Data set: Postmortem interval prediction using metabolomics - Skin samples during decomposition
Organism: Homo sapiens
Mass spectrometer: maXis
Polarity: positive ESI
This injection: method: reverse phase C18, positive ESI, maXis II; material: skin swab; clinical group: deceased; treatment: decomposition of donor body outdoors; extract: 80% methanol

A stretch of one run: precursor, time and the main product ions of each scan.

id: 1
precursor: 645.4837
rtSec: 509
mz_array: [111.0839, 179.1429, 184.1439, 211.0915, 213.1492, 225.1477, 227.1048, 237.1813, 251.1772, 275.2029, 284.2880, 293.1809, 299.2512, 321.1725, 337.2670, 344.2493, 348.1902, 356.2304, 364.2372, 364.2596, 365.2341, 437.3728, 551.3372, 627.5317, 642.5192, 643.4442, 643.4818, 645.4808]
intensity_array: [57, 51, 53, 47, 59, 46, 49, 47, 103, 48, 55, 56, 68, 63, 102, 52, 60, 49, 50, 77, 58, 50, 58, 51, 66, 59, 54, 1000]

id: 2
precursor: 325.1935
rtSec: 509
mz_array: [123.0414, 142.1193, 149.1371, 161.0974, 240.8005, 265.2192, 269.2278, 279.2197, 280.1886, 291.1773, 305.2351, 308.1975, 310.2057, 323.1837, 323.2255, 323.2613, 323.2856, 325.1927]
intensity_array: [112, 57, 52, 188, 49, 96, 123, 66, 112, 66, 87, 104, 128, 167, 109, 229, 339, 1000]

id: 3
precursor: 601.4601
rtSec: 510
mz_array: [168.1447, 193.1261, 197.1166, 208.0569, 211.1242, 232.1310, 233.1283, 245.1186, 245.2157, 251.1944, 255.1655, 263.2373, 271.1962, 293.2381, 311.2175, 317.1944, 317.2148, 319.2170, 320.1992, 322.2360, 337.1966, 347.1554, 348.2605, 598.4332, 599.4033, 599.4564, 599.4873, 601.4612]
intensity_array: [49, 50, 51, 46, 49, 51, 47, 46, 50, 59, 46, 56, 60, 49, 49, 48, 44, 44, 56, 92, 63, 50, 44, 56, 56, 63, 50, 1000]

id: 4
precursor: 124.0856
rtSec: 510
mz_array: [123.0874, 124.0575, 124.0857]
intensity_array: [102, 45, 1000]

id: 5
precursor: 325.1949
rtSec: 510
mz_array: [95.0813, 102.0867, 163.0892, 171.0999, 181.1163, 191.1727, 211.1727, 249.2478, 281.2400, 306.2012, 323.2595, 323.2962, 325.1910]
intensity_array: [192, 149, 131, 85, 189, 101, 174, 101, 134, 131, 146, 177, 1000]

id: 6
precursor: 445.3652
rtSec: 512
mz_array: [81.0730, 83.0807, 84.0929, 93.0645, 97.0987, 139.0805, 149.0635, 163.0586, 163.0915, 164.1081, 165.0863, 167.0710, 171.1129, 177.0878, 180.0614, 202.0958, 205.0964, 219.1360, 231.1261, 289.2904, 331.2579, 383.3036, 399.3507, 427.3427, 428.3134, 429.3662, 443.3502, 445.3594]
intensity_array: [114, 110, 99, 103, 95, 118, 103, 113, 118, 145, 359, 180, 167, 137, 95, 127, 122, 102, 167, 103, 141, 97, 135, 289, 105, 105, 167, 1000]

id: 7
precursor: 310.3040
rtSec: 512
mz_array: [99.0791, 100.1134, 107.0770, 127.1073, 155.0843, 166.1221, 167.1031, 181.1291, 182.1638, 189.0849, 193.1217, 209.1194, 210.2188, 211.0791, 224.2323, 240.2323, 247.2032, 256.2581, 273.1721, 275.2007, 282.2896, 282.3177, 290.1903, 291.1830, 293.2082, 294.2063, 308.2353, 308.2854]
intensity_array: [1000, 720, 610, 620, 550, 520, 500, 860, 470, 330, 420, 340, 470, 610, 520, 450, 360, 460, 690, 410, 480, 460, 670, 460, 430, 530, 440, 440]

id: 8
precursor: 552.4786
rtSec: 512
mz_array: [93.0575, 95.0835, 108.8847, 109.1011, 133.1006, 151.1139, 159.0810, 161.1106, 163.1052, 185.1328, 223.1373, 239.2330, 240.2341, 241.1903, 266.2422, 275.2006, 277.2108, 278.2163, 278.2445, 293.2120, 294.2172, 295.1404, 295.2247, 296.2238, 438.3492, 515.4523, 533.4349, 549.3818]
intensity_array: [275, 529, 283, 558, 328, 603, 336, 356, 397, 356, 320, 660, 295, 402, 291, 353, 873, 1000, 414, 848, 619, 320, 955, 558, 287, 336, 303, 500]

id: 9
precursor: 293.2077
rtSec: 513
mz_array: [93.0715, 107.0900, 109.0902, 129.0507, 143.0801, 149.0983, 151.1078, 152.0739, 161.1004, 161.1254, 163.1133, 165.1499, 171.1000, 177.1268, 210.1127, 223.1246, 238.1769, 241.1817, 249.2309, 259.1987, 275.1815, 275.2079, 277.1396, 277.2117, 282.1798, 288.8068, 291.1671, 293.2076]
intensity_array: [72, 70, 58, 83, 65, 85, 296, 51, 66, 44, 51, 88, 73, 96, 65, 65, 46, 56, 96, 66, 86, 50, 75, 221, 81, 51, 52, 1000]

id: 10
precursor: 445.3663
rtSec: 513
mz_array: [90.0591, 95.0780, 109.0741, 111.0787, 111.1116, 135.0805, 167.0666, 167.9830, 173.1235, 176.9977, 177.1069, 188.1194, 189.1177, 195.0917, 195.1169, 201.1068, 203.1430, 213.1254, 231.1379, 297.2989, 303.2229, 304.2105, 371.3037, 418.3219, 427.3576, 430.3204, 443.3247, 445.3607]
intensity_array: [282, 192, 171, 202, 167, 188, 397, 171, 233, 185, 216, 261, 394, 160, 352, 171, 303, 188, 164, 192, 171, 164, 199, 174, 286, 192, 300, 1000]

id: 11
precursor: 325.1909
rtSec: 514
mz_array: [90.0555, 97.0397, 110.0973, 115.0560, 137.0025, 177.1186, 186.1773, 193.1352, 254.2481, 322.6795, 322.8487, 323.1347, 323.2967, 325.1901]
intensity_array: [105, 98, 74, 121, 57, 96, 109, 70, 104, 78, 62, 62, 131, 1000]

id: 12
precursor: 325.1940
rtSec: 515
mz_array: [97.1018, 99.0451, 109.1019, 140.9150, 156.1298, 173.1164, 175.0965, 231.1792, 257.2526, 263.2290, 280.9304, 287.1424, 323.2138, 323.2644, 323.2938]
intensity_array: [375, 739, 557, 477, 1000, 568, 523, 557, 375, 307, 386, 659, 807, 500, 795]

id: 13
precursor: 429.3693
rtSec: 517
mz_array: [109.0856, 127.0646, 148.1118, 150.0997, 159.1226, 175.1128, 175.1508, 192.1789, 205.1675, 235.1837, 239.1861, 241.2631, 243.1844, 253.1770, 263.2195, 275.1970, 303.2425, 371.2968, 382.2300, 383.3179, 384.3408, 394.3543, 411.3566, 412.3705, 427.2721, 427.3241, 427.4136, 429.3668]
intensity_array: [256, 142, 101, 126, 186, 164, 107, 123, 155, 98, 161, 186, 224, 126, 262, 132, 117, 167, 145, 240, 129, 148, 98, 208, 88, 297, 101, 1000]

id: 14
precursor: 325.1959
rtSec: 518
mz_array: [121.0920, 123.1138, 153.0655, 161.0805, 163.1174, 213.1729, 239.1300, 245.1526, 269.1246, 307.2187, 323.1427, 323.3009, 325.1984]
intensity_array: [129, 134, 118, 158, 115, 105, 137, 115, 134, 223, 102, 145, 1000]

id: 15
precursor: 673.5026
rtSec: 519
mz_array: [99.0799, 184.0722, 187.1364, 225.0896, 229.1283, 240.2424, 261.1010, 275.1547, 281.2252, 291.1741, 297.2350, 303.2262, 319.2142, 320.2364, 335.2331, 337.2652, 355.3028, 370.2896, 373.2232, 377.2322, 377.2705, 378.2601, 393.2506, 393.2863, 546.4716, 670.4517, 671.4792, 673.5001]
intensity_array: [61, 147, 57, 125, 70, 58, 55, 76, 73, 56, 91, 156, 110, 88, 60, 103, 73, 61, 63, 85, 74, 67, 60, 63, 80, 81, 551, 1000]

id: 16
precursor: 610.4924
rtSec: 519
mz_array: [125.0963, 126.0990, 127.1124, 173.1170, 181.0906, 182.1274, 248.2008, 261.2227, 267.1847, 275.2018, 277.2329, 279.2305, 293.2020, 294.2132, 295.2258, 297.2372, 297.2766, 298.2344, 298.2849, 311.2466, 313.2480, 326.2260, 336.2294, 336.2845, 353.2616, 591.4993, 607.4671, 608.5003]
intensity_array: [241, 172, 206, 443, 232, 170, 179, 220, 257, 161, 374, 649, 440, 282, 447, 1000, 167, 257, 408, 156, 255, 163, 174, 156, 174, 179, 349, 468]

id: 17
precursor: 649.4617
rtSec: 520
mz_array: [173.1344, 223.0887, 229.1439, 249.0637, 249.1055, 250.1077, 278.2126, 279.2293, 289.1541, 318.2808, 337.1018, 337.2797, 339.2860, 353.2593, 355.2772, 433.3086, 491.3405, 505.3394, 506.2935, 506.3528, 531.3551, 532.3687, 631.4846, 632.5026, 646.4659, 646.5142, 647.4587, 649.4592]
intensity_array: [44, 114, 41, 42, 291, 48, 57, 66, 41, 49, 142, 63, 65, 61, 65, 50, 43, 406, 48, 171, 114, 83, 133, 98, 106, 51, 115, 1000]

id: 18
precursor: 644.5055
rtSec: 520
mz_array: [99.0769, 107.0791, 143.1135, 165.0869, 177.1087, 188.1367, 198.1093, 212.1638, 215.1391, 227.1276, 228.1242, 229.1140, 250.1626, 262.0121, 272.1503, 293.2056, 297.2812, 309.1941, 311.2238, 317.1810, 327.1817, 327.2129, 353.2278, 353.2668, 363.2565, 369.2176, 557.2797, 642.4460]
intensity_array: [573, 434, 497, 455, 406, 427, 517, 427, 643, 930, 566, 469, 559, 427, 434, 448, 706, 420, 420, 413, 469, 503, 448, 406, 531, 461, 489, 1000]

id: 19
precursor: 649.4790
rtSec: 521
mz_array: [137.1280, 183.1385, 231.1710, 235.1327, 249.1087, 251.1473, 279.2249, 324.2834, 337.1213, 338.1060, 351.2035, 353.2753, 367.2565, 368.2399, 369.2382, 370.1760, 371.2576, 472.2889, 519.3452, 531.3806, 629.4399, 629.4871, 631.4784, 632.4973, 646.4758, 647.4767, 647.5047, 649.4803]
intensity_array: [189, 176, 169, 158, 369, 171, 144, 151, 191, 187, 153, 193, 167, 180, 167, 211, 187, 153, 156, 140, 149, 200, 278, 164, 398, 689, 682, 1000]

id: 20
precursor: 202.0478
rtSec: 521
mz_array: [87.0309, 94.1113, 128.0770, 202.0492]
intensity_array: [111, 50, 138, 1000]

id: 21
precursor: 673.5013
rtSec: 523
mz_array: [83.0810, 157.1147, 182.1236, 184.0739, 213.1340, 253.1840, 264.2574, 273.1542, 277.1984, 281.2220, 295.2536, 297.2539, 304.2153, 317.2197, 323.3110, 324.2958, 394.2169, 395.2536, 406.2244, 428.2889, 467.3749, 558.3221, 572.4437, 653.4973, 670.4576, 670.5226, 671.4886, 673.5020]
intensity_array: [71, 81, 74, 144, 105, 89, 91, 79, 71, 96, 73, 74, 70, 88, 122, 115, 75, 86, 76, 72, 75, 71, 74, 131, 154, 86, 541, 1000]

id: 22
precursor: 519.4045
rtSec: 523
mz_array: [95.0882, 123.1202, 184.0720, 213.1406, 233.0831, 239.1691, 249.0502, 256.2539, 262.1472, 263.1576, 264.1494, 265.2274, 269.2130, 291.1889, 309.2617, 312.9331, 319.1939, 319.2190, 321.2592, 323.2864, 335.2777, 344.3364, 385.2742, 471.3415, 500.4303, 502.3169, 503.3260, 519.4030]
intensity_array: [91, 78, 117, 70, 58, 82, 61, 91, 61, 137, 76, 72, 60, 98, 95, 96, 120, 123, 146, 94, 79, 61, 67, 99, 83, 78, 89, 1000]

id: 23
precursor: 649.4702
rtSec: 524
mz_array: [177.0845, 195.0955, 213.1576, 253.1351, 261.2208, 277.2002, 291.1862, 293.2153, 323.2739, 337.0965, 338.1009, 339.2868, 354.2656, 355.2716, 365.2815, 433.3276, 434.3275, 459.3463, 460.3346, 477.3598, 629.4627, 632.4914, 633.4815, 646.4420, 646.5089, 647.3732, 647.4848, 649.4621]
intensity_array: [76, 210, 43, 45, 53, 67, 44, 85, 41, 119, 55, 85, 47, 47, 50, 501, 121, 228, 54, 56, 46, 56, 51, 73, 82, 58, 244, 1000]

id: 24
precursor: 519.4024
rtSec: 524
mz_array: [111.0750, 117.0956, 122.0651, 166.1208, 171.0930, 194.0841, 194.1451, 195.1196, 210.1784, 236.2142, 237.1400, 238.1726, 248.2226, 257.2480, 264.1671, 266.9973, 285.2358, 288.1968, 291.2011, 294.2137, 319.2010, 319.2293, 324.2770, 331.2722, 335.2311, 398.7141, 475.3517, 519.3962]
intensity_array: [88, 98, 83, 81, 109, 84, 137, 83, 81, 126, 98, 96, 122, 83, 84, 84, 84, 89, 162, 83, 121, 86, 116, 83, 91, 81, 99, 1000]

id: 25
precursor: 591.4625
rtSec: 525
mz_array: [95.0785, 195.1026, 207.1356, 209.1485, 251.1971, 251.2319, 277.2136, 278.2492, 279.2341, 291.1952, 293.1805, 293.2133, 293.2486, 294.2208, 297.2399, 306.2082, 309.2115, 309.2457, 311.2180, 327.2326, 330.2018, 335.2185, 337.2155, 337.2750, 588.4258, 589.3629, 589.4338, 591.4581]
intensity_array: [78, 108, 88, 78, 91, 75, 67, 74, 109, 125, 78, 215, 94, 68, 188, 101, 72, 90, 124, 84, 71, 285, 73, 151, 168, 119, 238, 1000]

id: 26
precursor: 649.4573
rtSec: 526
mz_array: [100.0706, 171.1146, 178.0980, 183.1350, 222.1035, 226.1741, 233.1959, 263.1948, 291.1927, 298.2325, 335.2398, 337.0983, 338.1234, 339.2721, 350.3169, 354.3115, 365.2339, 368.2454, 411.2970, 433.3283, 628.4620, 629.4816, 646.4694, 646.5116, 646.5400, 647.3868, 647.4661, 649.4534]
intensity_array: [212, 188, 233, 198, 198, 204, 222, 286, 304, 193, 238, 852, 188, 246, 204, 365, 484, 188, 201, 201, 198, 545, 296, 209, 275, 185, 1000, 751]

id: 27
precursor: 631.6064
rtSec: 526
mz_array: [109.0742, 221.1029, 229.1476, 237.2198, 249.2519, 251.1611, 271.1674, 275.2072, 277.1819, 277.2118, 282.2392, 293.2216, 331.1467, 339.2888, 349.3006, 350.3372, 351.2537, 351.3099, 351.3405, 353.2357, 353.2625, 367.2991, 367.3642, 368.3648, 369.3868, 615.4719, 629.3824, 629.4583]
intensity_array: [62, 72, 72, 61, 65, 83, 60, 70, 62, 85, 65, 112, 71, 174, 73, 273, 92, 91, 151, 77, 88, 123, 1000, 216, 62, 142, 84, 305]

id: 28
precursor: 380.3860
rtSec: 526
mz_array: [97.0925, 107.0804, 111.1205, 139.1173, 154.1213, 197.1235, 209.1149, 228.2339, 257.0869, 292.1488, 296.3378, 333.3206, 361.2944, 362.3323, 378.2984, 378.3633, 378.3956, 380.3900]
intensity_array: [107, 67, 113, 153, 98, 65, 80, 55, 96, 73, 94, 44, 76, 80, 69, 52, 92, 1000]

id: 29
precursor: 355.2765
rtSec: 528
mz_array: [99.0885, 131.0779, 137.0951, 157.0721, 165.0904, 212.9718, 249.2656, 260.2121, 261.1385, 278.1791, 335.2466, 337.2436, 353.3611, 355.2747]
intensity_array: [87, 101, 141, 216, 94, 125, 75, 134, 134, 104, 78, 75, 87, 1000]

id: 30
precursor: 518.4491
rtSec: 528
mz_array: [153.1252, 192.0983, 206.2017, 218.1860, 233.0994, 234.0934, 236.2035, 249.1326, 251.2403, 264.1733, 267.0029, 275.2089, 283.1801, 291.1814, 292.1838, 311.2069, 322.1042, 341.2337, 346.3220, 375.2910, 402.3770, 420.3857, 436.2659, 461.3539, 477.3068, 515.4462, 516.4678, 518.4488]
intensity_array: [182, 204, 185, 148, 141, 189, 307, 182, 148, 163, 233, 222, 152, 285, 174, 148, 167, 148, 156, 170, 233, 315, 211, 211, 185, 170, 248, 1000]

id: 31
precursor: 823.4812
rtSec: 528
mz_array: [137.0932, 169.0925, 229.1159, 247.1978, 264.1864, 317.2032, 332.2288, 340.2265, 356.0216, 665.3279, 665.3583, 667.3203, 694.3281, 729.4462, 768.4345, 802.5885, 803.5764, 807.5792, 819.5616, 820.5523, 820.6094, 821.3353, 821.4612, 821.5148, 821.5963, 821.6475, 821.7240, 823.4834]
intensity_array: [61, 62, 57, 54, 70, 90, 48, 49, 68, 66, 54, 61, 55, 67, 67, 69, 52, 55, 66, 110, 80, 64, 80, 49, 150, 59, 79, 1000]

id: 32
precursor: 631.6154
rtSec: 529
mz_array: [86.1017, 128.1403, 137.0847, 164.1569, 195.0976, 227.1641, 231.0968, 252.9294, 275.1977, 279.2455, 310.0242, 323.2902, 331.2065, 333.2018, 335.1618, 337.2396, 347.2291, 349.2084, 349.2321, 350.3237, 350.3428, 351.2089, 351.3313, 367.3609, 368.3622, 514.3391, 629.4690, 629.5092]
intensity_array: [157, 143, 136, 130, 126, 132, 134, 159, 130, 205, 138, 250, 128, 209, 165, 227, 180, 143, 147, 324, 332, 194, 169, 1000, 494, 128, 645, 446]

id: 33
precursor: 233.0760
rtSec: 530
mz_array: [232.1729, 233.0797, 233.1966, 233.2300]
intensity_array: [92, 1000, 125, 38]

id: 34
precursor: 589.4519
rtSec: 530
mz_array: [137.0995, 139.0418, 166.1215, 173.1072, 209.1548, 215.1520, 223.0856, 277.2214, 279.2309, 289.1391, 292.2294, 293.2087, 295.2230, 305.2319, 306.1986, 308.2094, 331.1968, 333.1898, 337.2493, 337.2808, 345.1893, 346.3022, 354.3047, 569.4137, 573.5034, 587.3849, 587.4338, 589.4485]
intensity_array: [49, 47, 52, 46, 64, 48, 47, 52, 128, 46, 56, 89, 59, 61, 100, 61, 52, 98, 95, 84, 58, 51, 54, 69, 53, 112, 126, 1000]

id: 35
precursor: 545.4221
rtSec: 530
mz_array: [95.0810, 128.0703, 141.0814, 193.0891, 193.1061, 193.1269, 235.2011, 236.2069, 239.2359, 248.1644, 262.2032, 278.1735, 291.1807, 292.1529, 294.1913, 295.2180, 302.2152, 315.2156, 337.0851, 365.1619, 367.3293, 403.3032, 419.3640, 446.2119, 527.4606, 531.4069, 543.2665, 545.4178]
intensity_array: [126, 126, 122, 109, 172, 107, 122, 150, 100, 111, 107, 111, 155, 129, 159, 122, 118, 113, 148, 96, 118, 111, 109, 96, 100, 142, 98, 1000]

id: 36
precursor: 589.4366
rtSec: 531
mz_array: [85.0672, 93.0682, 209.1584, 235.1369, 245.1574, 246.2209, 261.1440, 274.2136, 277.2129, 280.2076, 283.2338, 290.2100, 292.2371, 293.2059, 295.2307, 297.2525, 307.2029, 308.2164, 311.2312, 333.1935, 334.1941, 337.2704, 357.2355, 391.2924, 400.3509, 587.4273, 587.5071, 589.4435]
intensity_array: [248, 210, 217, 245, 228, 210, 207, 214, 521, 355, 259, 290, 214, 359, 303, 266, 217, 248, 245, 427, 445, 252, 217, 241, 231, 441, 248, 1000]

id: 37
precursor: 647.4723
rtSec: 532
mz_array: [95.0812, 107.0667, 163.1491, 175.1086, 245.2243, 246.1589, 269.2211, 291.1901, 306.1909, 332.1925, 335.0876, 335.1941, 335.2253, 337.0746, 337.1039, 340.2902, 362.2657, 364.2247, 365.2760, 391.2493, 392.2473, 419.2865, 479.2992, 630.4957, 644.4779, 645.4640, 645.4901, 647.4788]
intensity_array: [68, 68, 64, 61, 66, 66, 70, 96, 61, 60, 70, 77, 176, 99, 88, 71, 61, 94, 69, 113, 110, 62, 66, 64, 98, 113, 117, 1000]

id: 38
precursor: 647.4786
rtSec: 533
mz_array: [149.1124, 173.1155, 223.1705, 275.2040, 276.2257, 281.2708, 290.1888, 321.2554, 332.2259, 335.2176, 337.1104, 338.1499, 339.2886, 353.2630, 356.2509, 361.3000, 365.2339, 369.2621, 382.2198, 391.2408, 533.3405, 629.5296, 644.4355, 644.4819, 645.4188, 645.4619, 645.5733, 647.4772]
intensity_array: [109, 79, 72, 97, 69, 69, 73, 70, 77, 113, 156, 87, 88, 132, 89, 103, 116, 158, 70, 113, 87, 85, 87, 85, 198, 268, 79, 1000]

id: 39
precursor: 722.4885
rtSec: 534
mz_array: [117.0915, 251.0475, 295.2122, 306.2014, 327.0724, 328.0704, 383.1393, 384.1162, 384.1432, 385.1463, 439.1986, 440.2034, 440.3567, 495.2671, 496.2631, 551.3284, 552.3158, 607.3206, 607.3901, 608.3685, 608.4135, 609.3820, 663.2479, 663.4587, 664.4555, 665.4616, 685.4325, 719.5847]
intensity_array: [60, 109, 93, 51, 239, 52, 322, 51, 142, 68, 568, 110, 66, 940, 300, 640, 127, 69, 419, 148, 99, 71, 56, 1000, 590, 200, 558, 69]

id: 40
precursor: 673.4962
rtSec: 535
mz_array: [104.0684, 163.0632, 166.1708, 196.1267, 217.1357, 227.1609, 243.2093, 247.1877, 261.0845, 277.2060, 309.2750, 323.2802, 332.1143, 335.2231, 336.1902, 356.2441, 377.2725, 389.2213, 391.2113, 393.2798, 433.1470, 533.3703, 559.3903, 573.4015, 618.4902, 670.5168, 671.5210, 673.5001]
intensity_array: [30, 37, 35, 32, 32, 34, 41, 28, 33, 34, 28, 40, 33, 61, 35, 29, 40, 36, 40, 28, 30, 34, 30, 35, 54, 31, 83, 1000]

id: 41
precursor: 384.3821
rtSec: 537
mz_array: [95.0398, 109.0989, 115.1083, 153.1223, 183.1364, 207.0039, 239.1454, 250.0465, 342.3483, 382.3279, 384.3779]
intensity_array: [113, 97, 93, 141, 79, 37, 76, 34, 21, 62, 1000]

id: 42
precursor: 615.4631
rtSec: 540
mz_array: [95.0840, 127.0303, 153.0838, 175.1465, 189.1296, 213.1458, 279.1927, 279.2397, 293.2058, 321.1538, 321.2780, 322.2657, 323.2121, 323.2881, 331.1810, 333.1599, 333.2001, 334.1956, 335.2577, 335.2888, 337.2668, 394.3220, 411.3443, 493.3823, 577.4818, 601.4661, 613.4355, 615.4589]
intensity_array: [63, 61, 55, 51, 71, 54, 58, 74, 54, 58, 57, 52, 69, 63, 51, 56, 237, 71, 84, 90, 88, 66, 51, 80, 65, 58, 115, 1000]

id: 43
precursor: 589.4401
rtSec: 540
mz_array: [107.0773, 125.0879, 164.1120, 189.1198, 210.1362, 233.2162, 277.2180, 279.2060, 280.2189, 291.2110, 293.1911, 297.1905, 297.2723, 308.2232, 309.2268, 323.2866, 325.2195, 327.2354, 331.1737, 333.2003, 334.1934, 335.1727, 420.3442, 574.4990, 586.4627, 587.3841, 587.4689, 589.4338]
intensity_array: [127, 107, 112, 98, 130, 140, 109, 149, 126, 101, 186, 115, 101, 104, 95, 172, 118, 95, 151, 570, 230, 104, 106, 120, 123, 96, 132, 1000]

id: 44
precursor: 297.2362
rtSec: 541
mz_array: [99.0801, 123.1146, 127.1093, 133.0978, 151.1452, 169.1203, 183.1337, 240.2102, 251.2089, 251.2447, 277.2114, 279.2227, 280.2419, 283.9151, 295.2389]
intensity_array: [279, 448, 151, 137, 183, 178, 196, 164, 228, 333, 1000, 950, 306, 50, 329]

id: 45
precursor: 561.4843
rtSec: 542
mz_array: [115.0770, 118.0684, 163.1081, 163.1434, 164.1230, 167.1468, 171.1022, 172.1059, 189.1296, 247.1134, 276.1502, 277.2120, 278.2143, 279.1930, 296.3463, 309.2917, 311.2079, 325.1861, 337.2665, 374.3003, 417.3187, 459.3955, 543.4450, 543.4879, 544.4560, 558.4444, 559.4410, 561.4910]
intensity_array: [169, 127, 143, 105, 103, 110, 107, 124, 120, 172, 120, 269, 170, 155, 136, 112, 105, 141, 122, 124, 131, 103, 105, 115, 134, 153, 189, 1000]

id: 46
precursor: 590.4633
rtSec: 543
mz_array: [125.0975, 133.1007, 138.0558, 153.1299, 164.1067, 176.0966, 229.1874, 233.1932, 235.1186, 247.1933, 257.0682, 263.0412, 275.1978, 278.2309, 290.2030, 293.2120, 305.2253, 306.2125, 311.2207, 333.2204, 335.2536, 376.2753, 376.3527, 405.3254, 436.2588, 448.3855, 573.4453, 588.4629]
intensity_array: [826, 564, 253, 249, 324, 338, 302, 289, 267, 298, 284, 289, 618, 276, 258, 747, 271, 307, 1000, 320, 413, 240, 373, 240, 240, 244, 289, 458]

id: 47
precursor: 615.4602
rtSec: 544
mz_array: [91.0556, 155.0865, 173.1285, 187.1304, 197.1190, 247.2158, 251.2005, 277.1876, 277.2190, 280.2379, 281.2397, 285.1740, 292.2100, 295.2279, 306.2518, 313.2693, 321.1844, 321.2509, 321.2746, 323.3039, 333.1972, 334.1924, 334.2143, 335.2137, 337.2758, 338.2757, 555.5027, 615.4600]
intensity_array: [69, 66, 76, 65, 61, 62, 68, 82, 70, 167, 78, 75, 62, 112, 86, 78, 61, 99, 125, 116, 353, 75, 84, 116, 110, 123, 81, 1000]

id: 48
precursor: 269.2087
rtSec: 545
mz_array: [109.0922, 133.0983, 141.0901, 155.1069, 156.1180, 205.1931, 234.1958, 251.1893, 252.1837, 253.1383, 269.2058]
intensity_array: [210, 53, 198, 440, 251, 165, 181, 1000, 99, 140, 622]

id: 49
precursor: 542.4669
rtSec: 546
mz_array: [149.0987, 169.1501, 171.1000, 184.1352, 189.0999, 229.1628, 241.1492, 251.1953, 260.1368, 261.2077, 263.0286, 264.1915, 267.1693, 267.2010, 269.2072, 270.2079, 273.1702, 282.2429, 297.2362, 297.2775, 325.2976, 347.2026, 414.2881, 437.3206, 539.3738, 539.4253, 539.5026, 540.4984]
intensity_array: [122, 302, 137, 107, 235, 165, 140, 195, 143, 119, 165, 201, 180, 113, 1000, 101, 122, 134, 503, 137, 125, 159, 104, 137, 174, 265, 171, 104]

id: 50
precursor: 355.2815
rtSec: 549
mz_array: [269.2802, 355.2857]
intensity_array: [28, 1000]

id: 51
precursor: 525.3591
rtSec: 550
mz_array: [109.0974, 121.0969, 142.1183, 168.1367, 173.1129, 180.0011, 186.1839, 221.1093, 229.0789, 232.1744, 235.1804, 249.2033, 251.2048, 260.2237, 267.2002, 268.9883, 270.2062, 271.2177, 298.2182, 323.2751, 325.3201, 350.2677, 506.4305, 508.4471, 517.9076, 523.3656, 523.4096, 525.3530]
intensity_array: [86, 70, 65, 56, 119, 64, 76, 67, 56, 104, 73, 73, 140, 226, 61, 57, 64, 67, 73, 78, 56, 57, 56, 78, 92, 64, 100, 1000]
